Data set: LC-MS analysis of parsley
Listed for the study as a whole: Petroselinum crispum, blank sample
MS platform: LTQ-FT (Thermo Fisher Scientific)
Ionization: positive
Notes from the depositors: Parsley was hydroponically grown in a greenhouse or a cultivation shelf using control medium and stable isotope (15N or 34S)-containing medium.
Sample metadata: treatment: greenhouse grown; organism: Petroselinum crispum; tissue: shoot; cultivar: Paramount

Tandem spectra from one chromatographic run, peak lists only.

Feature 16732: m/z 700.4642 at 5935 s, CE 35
503.3382 999
647.2867 634
665.3194 190
664.5336 93
682.4576 70
309.1019 49

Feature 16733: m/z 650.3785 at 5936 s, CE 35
272.1440 999
520.1021 970
271.0518 780
455.1448 479
453.0568 382
519.1215 255
454.0383 172
190.9723 147
616.7232 111
565.8195 98
235.0716 89
311.2020 85
279.1284 65
434.2487 58
634.3192 57
413.2345 53
322.8175 46
476.1502 43
192.9170 39
235.9423 35

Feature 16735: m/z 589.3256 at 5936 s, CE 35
529.2693 999
571.3349 895
530.2771 280
501.3931 249
531.5104 226
553.3697 139
543.3970 139
391.4061 134
459.2969 130
461.1077 109
385.4326 106
545.6287 104
463.3167 83
547.2945 82
554.4400 81
489.3534 80
475.3635 77
484.2422 74
561.6946 73
507.6843 72
429.1945 71
257.3039 69

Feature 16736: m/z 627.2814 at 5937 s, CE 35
374.3028 999
373.2975 445
608.4797 179
609.4318 129
295.2990 108
392.4830 84
495.3869 68
414.8534 61
356.3105 55
467.3845 48
447.4370 46
355.3300 44
397.1595 44
451.0155 43
323.0182 43
375.3901 43
335.1155 42
567.4825 40
321.3724 38
465.4918 38
591.3681 34
563.4614 34

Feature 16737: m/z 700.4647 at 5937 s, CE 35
503.3849 999
647.4007 645
665.1353 212
682.9033 63
682.1000 61
629.4406 52

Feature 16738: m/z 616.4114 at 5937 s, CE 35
598.4196 999
558.4898 262
580.6006 233
456.6922 123
221.0596 116
514.7946 103
378.0391 95
222.1842 92
364.9170 83
446.7198 81
588.4161 81
597.3886 80
413.1756 74
583.2420 73
430.3976 71
389.9377 70
393.2814 63
506.4160 62
513.6854 59
587.2739 59
549.1092 57
474.7241 57

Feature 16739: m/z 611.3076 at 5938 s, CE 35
593.0829 999
283.1980 374
551.3635 326
567.3120 323
409.2392 319
574.9573 279
411.9075 258
579.2328 231
521.2576 222
425.2482 216
537.2956 216
523.2739 212
350.3806 202
413.2938 199
511.3259 176
391.3955 173
553.3530 165
361.4246 163
449.5294 163
325.3156 163
542.1627 160
351.0043 150

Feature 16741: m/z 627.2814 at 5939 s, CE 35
374.3563 999
373.3501 894
391.9244 520
390.8464 486
609.2534 191
375.4025 179
481.3367 121
372.7233 111
608.1297 100
560.2918 96
569.3789 96
497.1993 92
397.2311 88
583.3386 83
495.5173 80
407.0513 74
553.3970 69
383.3180 66
268.7731 65
537.6628 65
552.5558 60
551.5978 60

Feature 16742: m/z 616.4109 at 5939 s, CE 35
598.4078 999
558.5781 251
399.1960 103
448.4017 91
274.3147 80
208.9367 79
233.2018 75
336.0855 70
514.3890 69
430.2760 66
275.2027 65
335.2206 57
259.3001 55
396.4497 54
329.2560 53
246.2113 51
305.3562 50
597.6538 50
580.3630 49
217.2209 49
339.8850 49
362.2509 48

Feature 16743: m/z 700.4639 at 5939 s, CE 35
503.4503 999
647.4489 528
664.8311 159
682.6744 89
665.5200 70
681.7388 67
309.2158 53
485.4255 37

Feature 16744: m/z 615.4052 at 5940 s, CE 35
597.4416 999
557.3987 315
555.5845 101
429.3474 100
261.2613 79
579.4054 71
389.4029 67
247.1419 55
598.2053 52
445.1758 49
299.0940 48
391.1884 45
375.2117 45
275.3021 45
407.3895 43
390.2521 43
583.2524 42
311.3254 42
377.4313 41
522.8143 40
539.4321 39
221.2484 37

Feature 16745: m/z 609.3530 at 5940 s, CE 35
573.8229 999
591.4636 993
410.1697 917
411.1454 836
549.2429 669
192.1333 635
412.0316 624
368.0561 480
310.3239 399
521.5309 326
277.2670 304
312.2380 276
409.0212 258
381.8785 236
477.2346 230
491.3881 207
439.1411 197
190.9989 174
535.1889 170
265.1270 159
531.6097 153
495.3013 151

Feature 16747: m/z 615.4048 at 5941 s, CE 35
597.3922 999
557.3312 400
429.4623 157
221.0377 91
389.2874 71
579.4069 66
555.3202 57
285.1872 57
571.5896 56
433.2976 55
275.2098 50
385.3373 47
425.1331 45
377.3448 45
497.3385 44
299.3054 43
483.2556 42
427.3824 42
521.4976 42
311.2814 42
351.2885 41
409.4320 41

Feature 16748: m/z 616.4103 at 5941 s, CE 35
598.5511 999
558.2841 219
597.9289 187
368.3219 113
557.5565 113
337.3109 100
514.3289 96
390.4796 94
323.3845 87
580.3433 77
556.3607 74
299.1005 69
541.3240 66
447.3825 64
498.2644 63
376.2321 61
342.2507 61
369.0599 57
462.5282 57
247.1930 54
354.3618 54
265.2897 53

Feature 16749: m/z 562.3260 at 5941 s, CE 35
365.1889 999
526.9221 319
264.9765 147
309.1913 94
235.0411 75
526.0337 70
352.8422 46
190.9226 45
544.6199 38

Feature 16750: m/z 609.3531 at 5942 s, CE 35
410.0580 999
549.3085 560
591.2797 553
411.3398 498
573.5982 459
409.0859 446
412.0972 438
310.3828 220
235.1221 215
191.1043 212
324.2561 199
534.8913 173
363.3338 148
463.2075 144
268.1061 124
453.3897 123
537.2167 122
192.8795 117
391.0939 111
549.9141 108
521.4643 107
192.0019 98

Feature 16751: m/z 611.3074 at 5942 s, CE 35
349.3600 999
593.5930 911
283.2244 766
523.1583 660
479.1039 596
579.5013 567
435.1789 539
193.2186 528
551.4084 508
409.3382 483
497.1825 459
459.8216 330
236.9606 324
254.9695 323
521.6609 307
367.2390 291
368.3539 291
507.1473 281
574.6057 280
352.8308 276
592.4103 258
433.1558 257

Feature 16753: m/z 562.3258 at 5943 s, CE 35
365.0667 999
526.8840 307
265.0805 110
309.0132 103
235.0215 77
526.1131 75
190.9507 40
353.0319 40

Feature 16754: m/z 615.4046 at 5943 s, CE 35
597.3754 999
557.4583 368
429.3669 187
579.5130 70
287.3299 62
447.1860 61
555.4717 48
275.2982 43
263.2686 42
347.3237 40
299.1891 40
261.2370 40
399.2989 40
598.4268 38
391.0336 34
389.3015 34
209.1798 33
497.4575 32
387.3785 31
277.1161 31

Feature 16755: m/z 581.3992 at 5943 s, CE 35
563.4114 999
413.4242 283
523.3713 282
395.2332 155
505.4786 149
539.4556 147
427.4072 135
311.3137 114
449.2262 114
481.4243 113
521.3702 110
287.2497 109
479.3452 107
355.2777 95
209.0853 85
251.2263 78
537.5292 77
235.1370 74
299.2659 70
247.2239 70
363.2042 67
407.3162 67

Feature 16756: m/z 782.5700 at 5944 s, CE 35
764.2756 999
503.4420 973
366.9904 843
520.4030 797
585.4488 795
278.9699 736
765.0548 694
636.9430 550
715.7700 525
721.8271 512
747.0422 428
563.4130 409
592.8013 402
748.7076 392
629.1590 371
754.5231 367
736.1317 363
499.2955 358
659.4836 354
763.3755 343
277.2266 332
365.4478 317

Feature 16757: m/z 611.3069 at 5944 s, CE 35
283.2702 999
568.4352 720
349.3729 614
592.9651 613
574.8919 579
367.1765 537
579.4011 532
567.2354 480
551.2862 479
410.1190 438
449.0838 367
583.4852 353
523.4842 346
479.1860 336
477.2070 331
261.2062 324
411.1107 302
443.2824 270
463.2813 261
469.5677 242
575.9771 233
550.4897 212

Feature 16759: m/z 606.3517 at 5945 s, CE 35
409.0279 999
190.9547 224
570.8925 189
367.0030 128
309.0737 119
278.9174 115
265.0657 101
235.0344 93
570.1850 61
323.0777 60
352.9794 36
221.0479 36

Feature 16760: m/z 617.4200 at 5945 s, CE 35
599.4091 999
559.4374 296
557.4125 134
581.6402 115
445.4544 111
543.4523 99
571.8166 93
361.4451 89
525.2724 75
529.6733 75
490.8615 73
405.4152 71
309.2802 67
389.2388 66
555.3044 62
600.1420 55
513.5379 55
584.7444 52
333.3604 51
558.5377 47
432.8156 46
322.2693 45

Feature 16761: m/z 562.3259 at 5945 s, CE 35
365.0830 999
526.8301 297
265.0465 122
309.1102 106
234.9836 67
352.9315 50
191.0595 49

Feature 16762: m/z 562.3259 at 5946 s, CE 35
365.0455 999
526.9313 317
366.1317 146
265.0359 111
308.9681 83
526.0496 82
527.9384 67
234.9202 66
544.8694 41
352.9922 41
191.1088 36

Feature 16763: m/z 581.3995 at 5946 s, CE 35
563.3463 999
413.4044 291
523.3652 254
481.2881 135
539.4628 133
505.4362 127
395.4712 91
287.2943 87
299.2546 86
247.0062 84
311.3237 82
425.3382 80
521.5224 78
209.2470 73
439.4349 72
317.3060 71
339.4077 69
221.2237 68
461.2242 65
337.2312 64
269.2176 64
355.3953 63

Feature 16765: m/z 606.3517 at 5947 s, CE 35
409.0120 999
191.0040 243
570.9343 165
366.9642 131
278.9224 119
309.0598 108
265.0342 97
570.2792 83
235.0242 83
322.9955 49
352.7856 40
221.1613 31

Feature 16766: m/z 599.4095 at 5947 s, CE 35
581.3139 999
541.4102 596
431.3055 368
377.2637 334
557.3738 300
417.3823 216
563.5071 210
287.3475 204
365.3422 176
459.4196 168
499.3581 162
379.4286 142
233.2603 130
261.2380 115
523.4255 104
273.2751 103
247.1597 93
263.2181 93
391.4249 91
335.3223 86
413.2879 83
221.1114 81

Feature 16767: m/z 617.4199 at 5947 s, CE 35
599.3696 999
559.4106 383
369.0417 121
557.4907 113
431.4069 102
525.3588 91
485.2356 83
581.5497 82
335.0007 78
307.3069 77
488.3084 73
411.1763 70
600.4224 66
379.3380 66
259.2907 66
197.0689 64
543.4429 60
529.4601 59
381.1564 58
395.4207 58
349.3499 58
444.2112 57

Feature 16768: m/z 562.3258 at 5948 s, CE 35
365.0284 999
526.8409 388
366.1452 138
265.0025 98
309.0776 86
234.9593 76
527.9409 73
544.7139 44
526.0397 42
191.0352 40
352.9661 35

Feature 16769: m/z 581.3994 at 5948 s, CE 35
563.4664 999
523.4953 241
413.1975 237
299.2652 151
273.1442 134
505.3266 131
539.3824 124
481.4393 121
449.2954 116
311.2782 109
439.4437 95
521.3845 94
287.1406 92
427.3743 89
363.3928 82
487.4447 79
335.2471 79
479.2247 78
317.2589 74
395.1815 74
301.3345 71
545.3017 69

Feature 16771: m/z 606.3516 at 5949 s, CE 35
409.1006 999
191.0685 209
570.8845 193
367.0400 131
308.9691 106
278.8962 106
235.0397 96
265.0272 95
570.2645 40
322.9658 38

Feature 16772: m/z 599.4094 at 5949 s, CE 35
581.4536 999
541.5068 724
377.3072 485
431.4310 263
563.3902 243
557.3819 227
417.3347 205
365.3760 171
523.3843 156
459.2036 152
375.2992 144
273.2333 142
499.4295 140
413.3397 132
223.0586 130
221.0681 120
274.7998 118
209.0448 115
233.1308 111
211.1456 111
441.2564 109
321.3356 106

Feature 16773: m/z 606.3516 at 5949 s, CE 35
410.0624 999
409.1036 789
571.8997 400
190.9455 286
368.1183 147
367.0226 129
310.0991 124
192.0585 107
279.0661 95
234.9505 90
266.0807 85
279.9456 79
308.9010 77
265.1914 73
570.8952 72
323.0801 52
353.3378 51
589.6057 50
236.0326 43
222.0467 41
547.2347 40
324.0641 36

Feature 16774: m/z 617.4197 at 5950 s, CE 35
599.5114 999
559.4390 529
557.3909 310
311.3708 160
575.4243 130
395.2006 115
529.3752 113
571.4143 98
543.2385 96
563.6279 95
411.1129 94
331.3624 90
573.3871 90
364.3146 81
261.1036 76
480.4545 75
235.9500 74
366.2471 73
308.2643 73
241.2003 69
253.3187 68
415.2311 66

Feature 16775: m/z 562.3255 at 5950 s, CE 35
365.0593 999
526.7592 395
366.1659 99
264.9850 95
309.0791 94
234.9931 61
527.9551 59
544.7034 43
352.9211 37
191.0145 31

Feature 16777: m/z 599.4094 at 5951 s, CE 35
581.4343 999
541.4793 716
377.2752 413
417.3668 344
431.3834 341
557.4401 289
563.4498 278
459.3879 241
364.2719 215
233.1770 190
499.2677 181
209.1434 169
365.3606 163
299.0160 155
391.3154 127
379.4510 121
413.2499 117
289.2269 103
273.1369 102
353.3612 96
275.2573 94
223.1394 90

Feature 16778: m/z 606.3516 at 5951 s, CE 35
410.1802 999
409.1818 683
571.4079 582
549.0873 287
271.1327 237
589.4407 204
190.9313 177
310.0118 177
191.9736 175
308.9831 137
546.7722 123
547.4756 117
403.3185 111
475.1323 93
367.9436 88
350.8463 80
531.6274 79
533.2634 79
572.2684 79
323.0439 69
493.3077 69
222.1167 68

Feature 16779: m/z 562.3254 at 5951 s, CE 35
365.0546 999
366.0698 977
527.9417 528
367.1653 331
528.9941 219
527.1867 160
310.0655 91
266.9155 79
545.2671 78
265.1584 77
234.8656 75
265.9760 67
546.2870 61
311.1708 57
190.9822 56
353.8491 49
236.0019 44
309.0582 35
395.3615 32
189.0401 31

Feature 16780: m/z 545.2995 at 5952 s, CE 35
394.2456 999
294.3184 526
527.3064 353
295.3627 147
471.1531 138
447.3521 97
457.2649 86
509.0018 78
413.2455 72
487.3535 64
387.0524 61
395.2935 60
415.3995 56
499.5032 55
515.3447 48
258.9344 48
414.0530 48
420.3160 48
267.0479 48
323.3379 47
517.1590 46
283.1062 46

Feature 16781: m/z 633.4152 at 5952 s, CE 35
615.6590 999
545.3845 612
587.5676 447
614.9736 437
533.3115 412
501.5717 362
601.3823 354
575.5236 321
597.7843 292
461.4810 289
403.7454 270
573.4210 269
357.3182 242
605.5762 221
445.3217 213
447.3185 211
428.4355 207
477.7120 183
559.4545 180
343.2872 178
531.8365 156
458.8892 156

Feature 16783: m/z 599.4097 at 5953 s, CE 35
582.2369 999
542.4705 740
583.1968 262
432.3837 243
352.0496 236
248.1757 235
204.0423 205
516.6710 193
377.3327 181
558.4681 176
207.2145 174
365.2180 171
208.0788 167
362.2593 158
273.0714 157
468.2697 154
292.1646 147
308.9691 138
557.4561 132
340.3037 126
482.8801 126
236.1534 120

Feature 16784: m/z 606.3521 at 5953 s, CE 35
409.1381 999
410.1878 641
549.5294 414
571.3372 373
191.0630 261
368.0846 259
547.3478 239
367.1924 155
572.1259 153
455.5005 151
221.0740 142
548.6887 128
451.3844 119
551.3425 107
563.4357 100
265.1636 98
377.2022 93
234.9571 92
343.2560 84
399.0869 84
505.7232 81
381.3700 80

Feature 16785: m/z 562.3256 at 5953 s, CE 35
365.1031 999
366.1130 810
367.0759 456
527.8912 391
528.8000 357
310.1201 95
266.1108 93
267.0966 93
311.1083 83
235.0231 83
527.0158 72
265.0665 71
191.0710 56
353.8717 49
309.0245 49
545.6561 49
546.7142 44
354.8935 40
236.1097 39

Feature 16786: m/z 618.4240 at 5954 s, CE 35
600.2888 999
559.7547 477
560.6204 470
409.1809 204
446.1159 198
609.0121 188
582.6784 183
500.6641 180
502.7968 143
198.0866 132
389.3247 130
568.8281 124
351.0149 122
581.1271 117
432.2640 111
573.4958 107
393.4434 106
478.7338 103
217.1272 98
365.1929 91
325.1524 78
277.2925 78

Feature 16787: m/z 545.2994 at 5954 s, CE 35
394.2521 999
527.3063 289
471.2697 85
413.3941 69
297.2808 62
483.1791 61
293.7559 53
357.3285 51
372.9286 46
431.9694 38
292.2413 36
467.5204 36
397.3382 35
363.1118 34
309.0575 33
369.3950 32
353.1901 32
387.2476 32

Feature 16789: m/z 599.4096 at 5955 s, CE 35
582.4434 999
542.5815 264
418.4275 259
293.3310 239
500.1089 221
378.4094 217
515.3848 213
484.3705 190
558.6776 188
448.2035 187
322.3295 169
482.5901 147
194.2147 143
379.8729 143
401.3026 142
292.2673 138
299.2412 129
556.6248 127
538.5990 126
296.2839 122
302.1299 114
432.1002 111

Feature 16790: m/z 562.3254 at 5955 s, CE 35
365.1163 999
366.1093 773
367.1069 438
528.8242 436
527.7952 370
267.0732 111
235.0414 93
266.0105 91
311.0596 91
310.0513 80
190.9986 72
265.1357 70
545.5082 69
309.0887 61
354.7613 51
235.9937 36
189.0218 33

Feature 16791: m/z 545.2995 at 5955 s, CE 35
394.2781 999
296.3502 893
294.3580 573
527.4564 257
487.2782 199
395.1375 76
517.1843 73
329.2332 72
457.4839 63
373.1961 63
350.4350 62
271.0361 56
311.1803 55
509.0495 51
209.0563 50
435.1002 50
313.0021 50
323.1467 46
379.4473 44
162.1064 39
407.3437 39
300.7001 38

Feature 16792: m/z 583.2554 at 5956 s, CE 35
564.4459 999
565.3470 395
414.2308 166
396.4426 164
482.4973 121
508.6812 114
546.6377 103
440.3105 102
524.4218 100
506.1962 98
481.5019 96
221.2394 95
298.1814 89
312.2440 87
498.2759 84
522.6249 76
341.0099 71
411.4672 66
289.3323 66
422.5047 63
365.1449 61
318.1818 61

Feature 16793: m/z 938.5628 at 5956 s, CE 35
417.3606 999
418.3450 765
616.7644 471
670.0449 361
787.0698 292
654.8027 280
820.8394 264
387.0775 248
685.7430 233
450.0575 198
432.3634 193
894.0640 182
876.7097 182
665.3230 150
435.4599 117

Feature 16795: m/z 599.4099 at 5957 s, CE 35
542.5407 999
432.2726 411
516.3867 380
541.2903 343
582.1544 340
293.2391 336
556.0099 315
582.8295 300
264.3238 278
417.4498 269
458.8381 268
311.3781 254
445.5243 249
508.2966 248
418.4046 232
450.5011 215
266.1691 202
473.5604 189
378.4342 179
314.0529 155
572.5164 152
206.2393 149

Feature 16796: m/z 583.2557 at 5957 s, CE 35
564.4144 999
565.3830 362
414.2342 225
524.3984 177
522.4657 152
547.3956 114
283.2986 99
297.2775 82
261.2505 76
480.4728 76
424.4125 75
307.7416 73
358.4399 72
506.2910 72
255.2972 72
279.3303 70
413.3258 67
309.3015 67
311.1354 67
488.3567 65
540.5044 65
451.2191 64

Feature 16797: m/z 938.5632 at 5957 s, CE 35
417.2219 999
920.5725 790
418.3748 373
799.7473 296
892.5988 251
443.0629 240
806.1199 227
903.4409 220
435.2004 219
450.2496 209
427.2838 199
354.3459 178
449.1030 178
436.4617 178
479.2352 157
864.6304 137
503.4868 137
895.8038 126
766.5569 116
576.6899 75

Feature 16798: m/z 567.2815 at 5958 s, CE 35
367.0826 999
531.0992 654
366.2224 528
365.0921 448
369.1928 428
548.3367 380
368.0347 358
477.2651 315
530.4627 189
269.0272 176
549.5444 157
305.1832 139
312.0428 121
478.2524 112
523.4208 102
235.2141 100
435.1035 98
277.1547 96
268.0694 93
238.2828 87
237.1047 82
311.0948 75

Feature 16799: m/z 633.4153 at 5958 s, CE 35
615.3072 999
573.4275 762
599.3718 493
253.1005 301
545.5521 291
601.6041 274
575.5474 259
519.1497 218
562.3311 216
385.3250 208
391.1561 202
557.4998 169
541.2524 155
312.2391 153
406.3703 153
477.4654 149
398.6639 148
501.4844 142
461.3607 141
402.3066 136
292.0860 136
597.3782 135

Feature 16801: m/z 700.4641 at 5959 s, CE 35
503.3717 999
647.3600 579
664.6617 134
665.3926 125
485.4377 46
681.5665 44

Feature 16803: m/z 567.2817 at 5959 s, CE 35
367.0515 999
531.0755 645
366.2006 585
368.1458 401
369.1791 310
530.2724 241
548.7407 206
549.5511 148
365.0568 137
477.3149 93
273.1323 92
531.9332 90
312.1424 89
313.0114 87
234.8674 70
269.0748 70
305.3726 68
271.0655 63
524.3842 63
272.1621 61
521.5372 59
236.1690 57

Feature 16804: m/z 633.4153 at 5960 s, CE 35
615.5511 999
575.4355 532
573.1223 406
573.9052 380
487.7289 372
433.0125 286
351.2429 268
541.3904 258
461.2399 240
585.0561 220
409.4059 216
185.0513 195
363.2735 190
389.3389 190
285.0597 189
527.8065 186
335.1484 180
605.3622 179
213.0463 173
599.1627 167
421.5015 159
499.2830 158

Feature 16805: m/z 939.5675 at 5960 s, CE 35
418.3392 999
416.9495 836
904.4759 439
480.5063 345
595.3849 326
432.2359 250
565.2839 230
863.1221 211
419.2282 208
879.7211 190
787.7199 175
476.8693 168
471.1871 147
327.2956 133
734.9605 133
667.5059 127
681.1689 120
309.2830 119
525.3572 119
599.4749 111
623.3638 106
881.3344 99

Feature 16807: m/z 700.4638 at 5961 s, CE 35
503.4849 999
647.4652 565
665.1738 194
309.2194 52
485.3752 44
629.2798 38
646.7361 37

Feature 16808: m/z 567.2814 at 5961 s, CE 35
367.1389 999
366.2234 500
530.9366 446
368.1238 384
530.3256 378
365.1264 283
369.0999 255
548.4246 143
272.2013 125
549.3167 111
531.8231 109
523.2314 80
271.1060 70
305.1499 60
269.0513 59
237.1425 59
234.9602 58
477.2569 56
355.2478 55
461.5052 53
235.8192 53
191.0363 51
